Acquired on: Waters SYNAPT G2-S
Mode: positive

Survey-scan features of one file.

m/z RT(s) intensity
603.344 451 3.0e3
575.819 451 2.8e3
619.845 451 2.3e3
611.325 451 2.1e3
1156.701 451 1.7e3
641.857 451 1.4e3
386.182 451 1.3e3
623.310 451 1.3e3
560.320 451 1.3e3
507.286 451 1.2e3
504.807 451 1.1e3
540.290 451 1.0e3
447.149 451 7.8e2
435.180 451 7.5e2
477.302 453 3.0e3
493.278 453 3.0e3
490.802 453 2.7e3
1045.553 453 2.7e3
964.579 453 2.5e3
579.283 453 2.0e3
969.540 453 1.9e3
509.779 453 1.8e3
116.975 453 1.8e3
463.261 453 1.5e3
466.195 453 1.3e3
485.273 453 1.1e3
438.185 453 8.8e2
238.559 453 7.6e2
266.080 453 6.9e2
449.158 453 6.8e2
452.278 454 3.1e3
490.244 454 2.3e3
471.264 454 1.8e3
513.245 454 1.6e3
535.258 454 1.5e3
625.393 454 1.3e3
620.437 454 1.1e3
664.464 454 8.2e2
273.087 455 7.9e2
611.358 456 3.3e3
369.183 456 2.6e3
567.331 456 2.2e3
347.169 456 1.9e3
561.263 456 1.6e3
497.312 456 1.6e3
473.211 456 1.4e3
523.305 456 1.4e3
393.160 456 1.0e3
131.975 456 6.0e2
605.288 457 1.6e3
700.008 457 1.0e3
480.229 457 9.4e2
184.886 457 6.5e2
969.542 457 6.4e2
561.397 458 1.6e3
656.404 458 1.6e3
649.450 459 9.3e2
644.495 459 5.0e2
252.575 460 7.7e2
108.537 460 7.3e2
474.753 460 6.2e2
421.194 461 1.1e3
479.189 461 9.4e2
430.322 461 8.6e2
600.470 461 8.0e2
625.860 461 7.7e2
345.001 461 6.7e2
284.332 461 5.7e2
390.953 461 5.6e2
99.532 462 2.6e3
517.372 462 1.7e3
556.442 462 1.3e3
387.165 462 1.2e3
327.252 463 2.7e3
473.345 463 2.5e3
410.167 463 1.8e3
142.977 463 1.3e3
579.357 463 1.1e3
559.823 463 1.1e3
217.105 463 1.1e3
512.416 463 1.1e3
582.340 463 1.0e3
453.294 463 9.4e2
468.390 463 8.4e2
662.360 463 7.3e2
503.357 464 3.1e3
504.826 464 3.1e3
526.839 464 3.0e3
529.318 464 1.9e3
498.401 464 1.8e3
311.127 464 1.7e3
434.187 464 1.7e3
548.853 464 1.7e3
790.588 464 1.3e3
542.428 464 1.2e3
428.178 464 9.6e2
613.376 464 9.3e2
364.148 464 8.5e2
472.829 464 8.5e2
220.935 464 6.3e2
569.344 464 5.5e2
482.813 465 3.2e3
898.611 465 3.1e3
346.137 465 3.1e3
385.293 465 3.0e3
341.266 465 2.3e3
480.336 465 1.9e3
903.567 465 1.9e3
502.350 465 1.5e3
524.363 465 1.3e3
475.305 465 1.2e3
496.766 465 7.8e2
88.953 465 5.8e2
236.029 465 4.9e2
441.265 466 3.1e3
438.197 466 2.0e3
795.544 466 1.7e3
431.280 466 1.2e3
834.615 466 1.1e3
123.965 466 1.0e3
439.289 466 9.5e2
450.816 466 7.0e2
655.383 468 3.1e3
251.982 468 2.9e3
699.409 468 2.4e3
700.422 468 2.4e3
116.054 468 1.8e3
420.170 468 1.6e3
744.435 468 1.1e3
424.146 468 8.0e2
611.357 469 3.0e3
751.518 469 2.7e3
485.347 469 1.9e3
702.538 469 1.9e3
746.563 469 1.6e3
397.294 469 1.3e3
617.426 469 1.2e3
658.511 470 3.1e3
707.492 470 2.9e3
441.321 470 1.8e3
529.375 470 1.5e3
396.153 470 1.4e3
523.304 470 1.2e3
894.552 470 1.1e3
548.354 470 9.7e2
437.179 471 3.1e3
504.328 471 2.2e3
515.801 471 1.4e3
526.340 471 1.1e3
706.386 471 1.1e3
545.878 471 9.6e2
451.151 471 7.3e2
700.407 471 7.1e2
414.164 471 7.1e2
482.314 472 2.4e3
438.186 472 1.5e3
438.200 472 1.5e3
501.849 472 1.4e3
523.862 472 1.4e3
185.115 472 6.5e2
460.302 473 2.9e3
465.210 473 2.6e3
438.288 473 2.1e3
479.837 473 1.9e3
848.631 473 1.8e3
700.431 473 1.6e3
794.440 473 1.2e3
897.613 473 1.1e3
407.176 473 9.6e2
245.568 473 7.3e2
855.591 473 7.0e2
378.142 474 3.0e3
853.587 474 2.3e3
457.824 474 1.3e3
892.658 474 1.1e3
460.245 474 9.7e2
540.294 474 7.9e2
732.407 475 2.6e3
482.406 475 2.5e3
661.023 475 1.1e3
452.181 475 1.0e3
535.334 475 8.9e2
631.395 476 1.2e3
957.519 476 1.0e3
416.274 476 1.0e3
609.379 477 2.8e3
655.882 477 1.9e3
653.403 477 1.4e3
697.450 477 1.4e3
530.870 477 1.3e3
552.883 477 1.3e3
555.362 477 1.2e3
612.379 477 9.7e2
438.380 477 8.7e2
379.147 477 8.0e2
586.860 478 3.1e3
631.388 478 2.1e3
650.364 478 1.9e3
377.327 478 1.6e3
421.355 478 1.0e3
512.815 478 8.3e2
1029.577 479 3.1e3
567.324 479 2.9e3
564.845 479 2.7e3
561.811 479 2.5e3
1073.603 479 1.8e3
511.336 479 1.8e3
565.376 479 1.1e3
538.313 479 1.0e3
577.376 479 9.6e2
508.857 480 2.1e3
97.029 480 1.8e3
533.347 480 1.8e3
700.011 480 1.1e3
489.322 481 3.2e3
486.844 481 1.9e3
679.486 481 1.4e3
478.329 481 1.2e3
467.309 482 2.5e3
464.832 482 1.7e3
649.430 482 1.2e3
356.287 482 1.0e3
743.438 482 9.0e2
867.602 483 2.5e3
399.201 483 2.5e3
862.648 483 2.3e3
906.671 483 1.3e3
678.361 483 9.9e2
715.418 484 2.8e3
445.296 484 2.3e3
709.352 484 1.9e3
557.346 484 1.8e3
128.020 484 9.2e2
562.371 485 1.3e3
288.923 485 9.0e2
559.891 486 9.4e2
496.422 488 2.7e3
540.356 488 1.8e3
537.879 488 1.4e3
493.852 489 2.2e3
512.279 489 1.2e3
472.275 489 9.3e2
496.331 490 2.5e3
518.343 490 2.3e3
576.417 490 8.5e2
450.264 490 8.0e2
485.341 490 7.3e2
508.008 490 6.3e2
311.256 491 2.0e3
471.839 491 1.6e3
920.689 491 1.1e3
116.973 491 6.8e2
474.318 492 2.8e3
452.304 492 2.3e3
502.796 492 1.3e3
925.643 492 1.3e3
516.366 492 1.0e3
876.663 493 2.3e3
702.537 493 1.5e3
658.509 493 1.4e3
746.566 493 9.1e2
441.315 493 8.0e2
881.618 494 2.8e3
832.637 494 2.6e3
619.423 494 9.0e2
925.515 494 8.9e2
618.334 494 8.0e2
570.458 495 2.6e3
121.967 495 2.0e3
504.774 495 1.6e3
547.364 495 1.5e3
512.275 495 1.2e3
391.342 495 9.9e2
794.569 496 2.3e3
683.436 497 1.8e3
438.164 497 1.3e3
428.179 497 8.6e2
552.356 497 8.5e2
662.361 497 8.1e2
259.071 497 8.0e2
787.465 497 7.9e2
831.489 497 6.3e2
434.187 498 2.7e3
410.168 498 1.6e3
525.350 498 1.4e3
500.859 498 1.4e3
663.444 498 1.1e3
179.065 498 8.9e2
1073.605 498 7.8e2
483.351 498 6.7e2
105.954 499 1.5e3
370.302 499 1.5e3
658.365 499 8.9e2
460.146 499 7.4e2
510.438 500 1.6e3
522.874 500 1.3e3
485.253 500 8.6e2
359.144 501 1.8e3
766.528 501 1.7e3
481.326 501 1.6e3
459.313 501 1.4e3
478.847 501 1.2e3
590.848 501 9.4e2
609.884 501 8.9e2
688.381 501 8.7e2
939.661 501 7.7e2
503.339 502 1.8e3
957.494 502 1.0e3
895.632 503 1.6e3
435.219 503 8.6e2
891.683 503 6.5e2
372.167 504 1.4e3
393.160 504 1.1e3
419.118 504 9.9e2
501.851 504 8.7e2
846.653 505 1.7e3
848.633 505 9.2e2
598.397 505 7.9e2
656.396 506 3.2e3
612.504 506 2.6e3
851.608 506 2.6e3
505.274 506 1.2e3
771.486 506 1.1e3
496.767 506 1.1e3
854.586 506 9.6e2
807.581 508 2.8e3
802.626 508 1.5e3
518.343 508 1.1e3
1105.589 508 1.1e3
364.971 508 7.6e2
612.373 509 2.5e3
507.868 509 1.4e3
327.253 509 1.3e3
673.529 509 1.1e3
608.318 509 1.0e3
882.491 509 7.0e2
758.597 510 2.1e3
451.156 510 1.6e3
852.611 510 1.6e3
656.384 510 1.2e3
430.226 510 1.1e3
703.574 510 8.4e2
437.298 510 8.3e2
723.399 510 8.2e2
568.478 511 2.1e3
584.369 511 1.0e3
483.350 511 1.0e3
585.477 511 9.7e2
518.778 511 8.8e2
383.314 511 8.7e2
714.572 512 1.9e3
453.154 512 1.2e3
540.334 512 1.0e3
596.375 513 1.6e3
488.331 513 1.4e3
556.284 513 1.4e3
586.301 513 9.1e2
373.122 514 1.8e3
701.560 514 1.7e3
425.135 514 1.6e3
865.623 515 1.8e3
567.327 515 7.5e2
428.344 516 1.4e3
670.546 516 1.3e3
530.412 516 1.2e3
765.383 516 1.2e3
677.331 516 1.2e3
702.538 516 1.1e3
1002.537 516 1.0e3
530.872 516 7.1e2
957.491 517 2.1e3
641.052 517 1.6e3
1017.529 517 1.6e3
466.318 517 1.5e3
686.404 517 1.2e3
515.292 518 1.4e3
531.795 518 1.4e3
359.144 518 1.3e3
721.353 518 1.3e3
489.323 518 1.3e3
658.510 518 1.2e3
549.299 518 1.2e3
562.369 518 8.5e2
631.476 519 2.8e3
909.648 519 2.4e3
904.694 519 1.6e3
666.365 519 1.6e3
816.640 519 1.4e3
862.642 519 1.2e3
345.002 519 9.8e2
818.621 520 1.8e3
691.305 520 1.5e3
639.900 520 1.4e3
1073.603 520 1.3e3
215.126 520 1.2e3
103.956 521 3.2e3
945.773 521 2.1e3
777.569 521 2.0e3
821.597 521 1.9e3
581.838 521 1.5e3
